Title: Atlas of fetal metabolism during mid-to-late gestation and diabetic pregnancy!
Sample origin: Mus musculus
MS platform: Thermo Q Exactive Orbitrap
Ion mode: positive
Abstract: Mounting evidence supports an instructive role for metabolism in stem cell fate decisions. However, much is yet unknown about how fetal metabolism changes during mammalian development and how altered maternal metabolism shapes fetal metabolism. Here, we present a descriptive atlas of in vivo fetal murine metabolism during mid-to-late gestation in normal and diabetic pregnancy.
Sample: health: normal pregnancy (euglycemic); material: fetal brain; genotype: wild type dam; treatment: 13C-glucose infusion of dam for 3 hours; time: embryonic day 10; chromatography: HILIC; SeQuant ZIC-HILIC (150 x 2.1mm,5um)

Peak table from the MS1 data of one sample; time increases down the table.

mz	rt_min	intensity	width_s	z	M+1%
282.1192	5.53	1.3e5	26	1	10
175.0712	5.53	1.2e5	26	-	-
356.2172	5.53	1.1e5	22	1	21
330.1305	5.53	1.1e5	19	-	-
282.0827	5.53	7.1e4	29	1	19
312.1648	5.53	4.8e4	19	-	-
404.9845	5.53	3.2e4	39	-	-
188.0917	5.53	2.2e4	35	-	-
500.0815	5.53	2.2e4	13	-	-
158.0447	5.53	2.1e4	22	-	-
359.1839	5.53	2.0e4	22	-	-
339.1756	5.53	1.7e4	16	-	-
278.1341	5.53	1.1e4	19	-	-
420.1247	5.53	1.1e4	16	-	-
421.1077	5.53	1.0e4	13	-	-
391.9598	5.53	9.8e3	28	-	-
118.0538	5.59	7.1e4	13	-	-
118.0829	5.59	6.6e4	29	-	-
341.1734	5.59	6.3e4	19	-	-
212.0538	5.59	5.3e4	39	-	-
212.1366	5.59	5.1e4	42	-	-
100.0397	5.59	4.0e4	22	-	-
272.0887	5.59	3.6e4	16	-	-
176.1280	5.59	3.4e4	64	-	-
733.2530	5.59	2.4e4	25	-	-
422.1818	5.59	2.1e4	32	-	-
306.1903	5.59	2.1e4	25	-	-
277.0849	5.59	2.1e4	19	-	-
196.0635	5.59	1.5e4	16	-	-
171.1715	5.59	1.5e4	16	-	-
186.0759	5.59	1.1e4	25	-	-
212.0113	5.64	1.5e5	28	-	-
212.1274	5.64	1.3e5	74	-	-
206.1386	5.64	9.7e4	25	1	9
269.1351	5.64	9.4e4	13	-	-
131.0896	5.64	8.1e4	25	-	-
255.1196	5.64	5.6e4	19	-	-
155.0102	5.64	5.6e4	22	-	-
352.1706	5.64	5.0e4	16	-	-
235.0922	5.64	4.3e4	22	-	-
